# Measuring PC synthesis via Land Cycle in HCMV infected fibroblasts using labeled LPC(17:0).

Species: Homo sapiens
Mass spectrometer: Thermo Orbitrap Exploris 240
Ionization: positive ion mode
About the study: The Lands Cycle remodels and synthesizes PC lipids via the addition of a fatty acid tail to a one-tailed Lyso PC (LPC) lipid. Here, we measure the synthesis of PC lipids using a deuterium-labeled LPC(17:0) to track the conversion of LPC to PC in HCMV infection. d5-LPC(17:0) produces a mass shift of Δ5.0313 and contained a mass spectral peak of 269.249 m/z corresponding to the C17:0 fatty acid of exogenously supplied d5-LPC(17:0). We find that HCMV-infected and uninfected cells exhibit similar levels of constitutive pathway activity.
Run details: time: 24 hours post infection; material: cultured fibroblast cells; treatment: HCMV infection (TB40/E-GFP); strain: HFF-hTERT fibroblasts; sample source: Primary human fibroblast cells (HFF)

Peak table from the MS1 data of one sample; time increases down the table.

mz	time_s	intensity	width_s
662.5049	123	7.8e4	12
598.5552	123	5.8e4	16
658.5107	123	1.2e5	16
368.7180	123	9.4e4	18
720.4633	123	7.2e4	16
540.5967	124	7.3e4	12
484.6353	125	8.6e4	18
482.6382	125	8.1e4	17
602.4472	126	1.1e5	25
660.4892	126	8.7e4	28
209.0597	126	8.5e4	28
209.1171	126	7.6e4	14
544.3862	126	6.5e4	6
652.4940	126	5.8e4	15
542.3979	127	1.0e5	13
306.7652	127	8.1e4	25
364.7240	127	6.4e4	25
426.6766	128	9.7e4	16
308.7623	128	8.8e4	31
498.3636	128	8.0e4	19
428.6737	128	6.0e4	21
596.5325	128	5.8e4	15
366.7209	128	1.1e5	22
424.6796	128	7.6e4	23
310.7593	128	6.7e4	22
654.4909	128	6.1e4	16
445.2368	130	9.0e4	28
599.4365	133	8.9e4	25
249.1825	135	4.3e5	30
210.1933	137	1.5e5	28
267.1226	138	2.2e5	9
718.5307	138	6.8e4	23
594.1606	139	2.3e5	26
307.2478	139	1.7e5	29
208.2060	139	6.0e4	31
577.1339	140	8.8e4	22
277.1796	140	5.6e4	3
367.2380	141	5.8e5	21
322.1800	141	8.5e4	19
209.1171	141	6.3e4	5
223.0636	142	6.8e4	54
556.2751	142	6.0e4	20
285.1650	144	7.5e4	26
409.2374	144	6.1e4	30
265.1798	146	6.3e4	22
277.1798	146	5.5e4	7
273.0909	148	9.8e4	32
599.1160	148	6.4e4	30
241.1581	149	7.4e4	30
484.2542	154	2.4e5	23
732.5465	155	4.5e5	25
277.1797	156	1.2e5	14
221.1172	157	9.7e4	35
516.2435	160	1.7e5	49
299.1616	160	6.7e4	26
277.1798	165	1.1e5	12
390.1701	166	8.9e4	32
790.5881	171	1.7e5	28
318.7918	174	8.8e4	5
200.2009	175	3.5e5	35
277.1797	175	8.2e4	8
237.1849	177	1.0e5	30
345.1849	183	2.1e5	37
383.2041	187	1.2e5	26
361.2221	187	9.2e4	28
848.6295	188	6.4e4	27
301.1409	190	6.7e4	26
664.4630	190	6.3e4	26
576.4106	196	6.8e4	26
620.4367	199	6.3e4	28
399.2507	200	1.8e5	29
209.1171	202	6.6e4	11
400.3058	209	1.2e5	31
542.3242	213	5.7e4	40
356.2795	215	8.7e4	35
500.2772	217	8.5e4	47
494.3241	238	1.3e5	48
403.2327	240	2.3e5	23
425.2145	242	2.4e5	22
504.3530	242	6.9e4	21
329.1594	244	8.7e4	21
404.2360	245	5.8e4	20
426.2179	246	5.8e4	21
522.3189	253	6.5e4	21
544.3397	253	5.7e5	23
527.2961	253	1.8e5	24
524.2746	254	5.2e5	24
361.2737	254	2.7e5	24
568.3395	254	1.3e5	22
546.2566	255	2.8e5	23
385.2737	255	1.9e5	22
570.2564	256	1.7e5	17
545.3430	256	1.6e5	24
608.2270	256	7.3e4	18
540.2396	256	5.5e4	12
526.2927	257	5.7e5	22
503.2961	257	2.9e5	23
548.2746	257	2.7e5	24
372.1593	257	1.2e5	11
412.3421	257	5.5e4	15
520.3397	258	7.7e4	20
596.3345	261	6.4e4	18
576.2695	262	6.9e4	16
311.1793	262	1.3e5	16
600.4680	262	7.2e4	12
555.2908	262	6.0e4	14
552.2696	263	1.5e5	16
390.1700	263	6.1e4	16
315.1743	265	5.6e5	13
228.2321	265	3.1e5	19
572.3345	265	3.0e5	16
530.2876	265	2.6e5	16
508.3397	265	1.4e5	25
556.4416	265	7.9e4	12
400.3421	266	3.6e5	17
554.2875	266	1.5e5	18
387.2894	266	1.1e5	19
389.2686	267	6.3e4	17
528.3083	267	3.6e5	16
550.2902	267	1.7e5	16
273.0909	267	1.1e5	15
574.2514	267	1.1e5	12
512.4155	267	6.6e4	15
570.3552	268	1.1e5	16
896.4622	268	1.1e5	7
572.2721	270	9.7e4	16
518.3217	271	8.2e4	17
325.2348	271	1.9e5	12
285.2423	271	1.5e5	12
580.3605	273	7.4e4	16
525.3377	274	7.5e4	12
424.3632	274	5.5e4	12
501.3710	275	1.2e5	14
454.2927	275	7.4e4	18
504.3083	276	4.3e5	12
648.4231	276	2.2e5	16
426.3577	276	2.2e5	13
608.3920	276	2.0e5	13
594.3764	276	1.1e5	13
319.2842	276	9.3e4	11
484.3842	276	7.3e4	19
598.3501	276	6.3e4	16
291.0813	276	6.1e4	10
546.3552	276	4.5e5	15
358.3679	276	2.4e5	12
363.2893	276	1.5e5	11
570.4573	276	9.7e4	15
336.3260	276	8.0e4	12
556.3031	276	6.2e4	15
524.3345	277	2.2e5	13
526.4311	277	1.0e5	32
528.4104	277	9.3e4	29
524.3617	277	8.7e4	14
251.0467	277	8.6e4	13
479.3196	277	7.8e4	20
399.2506	277	6.6e4	36
480.3083	278	5.0e5	13
209.1172	278	1.9e5	46
482.4049	278	8.9e4	39
623.3161	278	8.8e4	11
623.4108	278	6.5e4	16
606.3763	278	6.0e4	16
339.2892	279	1.9e5	13
226.0447	279	5.8e4	12
213.0369	280	3.1e5	12
523.3586	281	5.1e5	16
527.3866	281	1.7e5	19
438.3788	281	1.1e5	16
583.3237	281	1.1e5	11
242.0715	281	1.1e5	12
225.0368	281	9.8e4	12
253.0681	281	7.5e4	10
622.4075	281	1.6e5	12
258.2700	281	6.5e4	15
352.3209	282	7.2e4	9
614.4834	282	6.8e4	21
674.5042	282	6.4e4	34
674.4383	282	6.0e4	14
601.3344	282	6.0e4	10
394.3526	282	5.5e4	23
620.3917	283	1.3e5	10
303.2317	283	1.2e5	12
232.0757	283	9.2e4	10
379.2379	283	6.5e4	7
530.3240	284	1.5e5	11
574.3500	284	1.5e5	11
250.0862	284	1.2e5	8
532.3032	284	8.9e4	10
389.3051	284	7.8e4	8
552.3058	284	7.6e4	12
367.2842	284	6.8e4	11
572.3708	284	5.9e4	14
636.4231	285	1.8e5	16
508.3032	285	1.2e5	8
430.3890	285	1.2e5	10
242.2478	285	7.8e4	11
550.3502	287	3.5e5	12
634.4075	288	1.6e5	15
288.9219	288	1.0e5	129
280.2633	289	1.0e5	11
355.0699	289	1.0e5	14
285.2212	289	9.9e4	12
512.2721	290	1.9e5	9
613.4230	290	1.2e5	8
548.3708	290	1.2e5	13
355.2817	290	8.7e4	9
637.4266	290	7.9e4	14
661.4913	290	7.0e4	13
438.2979	290	6.8e4	12
469.3116	290	1.3e5	10
339.2504	290	7.8e4	13
702.3994	290	6.6e4	21
506.3241	291	5.7e4	7
299.2580	292	7.0e4	9
468.3084	293	4.5e5	10
662.4387	293	2.4e5	14
698.4596	293	1.4e5	8
497.3754	293	1.1e5	7
283.2630	293	1.0e5	16
473.3398	293	6.8e4	10
420.3318	293	6.5e4	16
495.3215	293	6.0e4	7
716.5512	294	9.7e4	6
454.3737	294	6.6e4	8
666.4337	294	5.9e4	9
536.3625	294	5.7e4	7
490.2903	294	3.0e5	9
344.3158	294	1.4e5	6
605.3558	294	1.3e5	12
300.2896	294	8.1e4	8
274.2740	295	8.7e4	45
642.3421	295	7.7e4	27
327.2892	295	7.6e4	10
492.3431	295	5.9e4	7
538.3502	295	5.8e4	12
390.3134	295	5.7e4	9
672.5250	296	1.4e5	7
599.3389	296	9.8e4	8
660.4229	296	7.8e4	10
663.4421	296	7.8e4	16
492.3237	296	5.6e4	14
259.2419	297	2.5e5	10
628.4991	297	1.7e5	7
258.2701	297	1.1e5	14
475.2969	297	8.8e4	20
268.2634	297	7.4e4	9
427.3028	298	1.3e5	7
482.3605	298	1.2e5	9
654.4336	299	6.3e4	7
305.2474	299	3.4e5	12
724.4752	299	1.1e5	8
381.2974	299	7.3e4	10
674.4620	300	2.6e5	7
675.4653	300	2.1e5	4
584.4730	300	1.9e5	7
287.2368	300	1.1e5	10
428.3733	301	3.0e5	10
540.4469	301	1.8e5	7
257.2609	301	1.4e5	8
500.3944	301	1.2e5	19
391.3206	301	1.1e5	7
511.5195	302	6.3e5	7
532.3385	302	3.3e5	14
554.3214	302	1.9e5	7
576.3033	302	9.4e4	7
251.0468	302	8.2e4	16
653.4546	302	5.8e4	7
654.3314	303	4.7e5	7
374.3628	303	1.1e5	11
324.3259	303	6.4e4	7
738.4250	304	2.5e5	5
574.3864	304	1.2e5	10
659.2867	304	9.0e4	5
533.5015	304	6.5e4	6
497.2790	304	6.0e4	16
326.3052	304	2.7e5	8
496.4207	304	1.3e5	7
539.5508	305	1.4e5	7
341.2685	305	7.0e4	21
694.4648	305	6.1e4	9
615.5384	306	3.0e5	13
370.3032	306	2.3e5	11
600.5195	306	1.8e5	8
508.3397	306	1.0e5	8
774.5924	306	8.6e4	4
674.4385	306	7.6e4	10
376.3185	306	5.9e4	7
508.3761	307	1.4e5	11
526.2877	307	1.3e5	7
354.3366	307	1.1e5	7
336.3260	307	1.0e5	7
367.3207	307	5.8e4	7
504.3059	308	2.5e5	7
452.3945	308	1.1e5	7
730.5667	308	1.0e5	6
551.3707	308	7.9e4	13
608.5224	308	7.8e4	7
374.3072	308	6.6e5	7
482.3240	308	4.1e5	7
423.2696	308	2.7e5	7
669.4858	308	2.2e5	8
397.2732	308	1.5e5	6
572.4880	308	1.2e5	9
418.3142	308	1.1e5	6
416.3541	308	7.4e4	6
616.5414	308	7.3e4	14
601.5228	308	6.5e4	14
560.3344	308	6.0e4	5
356.2842	308	5.7e4	6
513.4148	308	5.6e4	12
401.2445	309	4.2e5	7
683.5426	309	3.5e5	6
664.4545	309	3.2e5	11
397.3312	309	2.4e5	14
357.2807	309	2.1e5	7
369.2401	309	1.9e5	7
686.5406	309	1.8e5	5
373.3108	309	1.8e5	6
415.2366	309	1.4e5	7
550.3866	309	1.3e5	16
458.4011	309	1.1e5	6
421.3095	309	1.1e5	7
686.5729	309	1.0e5	4
546.3528	309	1.0e5	9
454.3289	309	8.7e4	6
388.3228	309	8.7e4	5
432.4047	309	8.6e4	6
395.2365	309	7.8e4	7
770.6667	309	7.8e4	5
467.2766	309	6.8e4	6
709.5388	309	6.3e4	5
396.2768	309	5.6e4	6
379.2626	310	4.7e5	7
529.4023	310	4.1e5	9
257.2475	310	3.8e5	7
304.2609	310	1.6e5	7
378.2663	310	1.2e5	7
422.2732	310	1.1e5	7
400.2482	310	1.0e5	7
441.2800	310	9.9e4	6
490.2280	310	6.4e4	17
437.2186	310	6.3e4	7
476.3110	310	6.1e4	7
505.2059	310	5.7e4	5
314.3053	311	3.1e5	7
239.2369	311	2.1e5	7
265.2525	311	1.3e5	7
393.2783	311	8.6e4	7
537.5352	311	6.9e4	7
642.5147	312	1.4e5	6
702.4699	312	6.2e4	13
598.4887	313	1.7e5	6
347.3155	313	7.0e4	6
680.4490	314	1.1e5	10
343.1691	314	9.5e4	9
496.3760	314	9.0e4	9
257.2608	314	5.6e4	18
704.4856	315	2.4e5	12
374.2901	316	2.2e5	6
554.4624	316	1.9e5	6
688.4543	316	5.5e4	15
270.2790	318	2.5e5	12
703.5378	318	6.3e4	13
706.4647	318	7.1e4	8
413.3237	319	6.1e5	6
391.3419	319	2.5e5	6
696.4805	319	1.9e5	8
510.4363	319	1.5e5	5
408.3684	319	7.4e4	7
678.4698	320	3.1e5	11
622.5150	320	9.0e4	21
379.2818	320	8.1e4	9
258.2701	321	1.2e5	17
357.2999	321	6.1e4	6
466.4101	322	9.8e4	6
697.4839	322	7.7e4	7
659.4814	322	5.8e4	5
544.4215	322	7.8e4	8
473.4313	322	6.8e4	5
439.3203	322	6.7e4	10
637.4680	322	6.7e4	4
420.3448	322	6.1e4	45
466.3291	322	6.0e4	6
674.4833	322	5.6e4	4
487.4469	323	3.1e5	5
286.3014	323	1.4e5	22
538.3866	323	9.2e4	8
408.3084	323	7.3e4	5
327.2893	324	1.8e5	6
345.2998	324	9.2e4	7
690.4700	324	7.0e4	9
422.2174	324	6.1e4	13
367.2817	325	2.3e5	6
209.1172	325	2.3e5	41
543.4181	325	2.2e5	9
419.2368	325	1.7e5	5
439.3392	325	1.2e5	5
422.3840	325	6.6e4	6
615.4549	325	5.7e4	7
722.4959	326	1.8e5	8
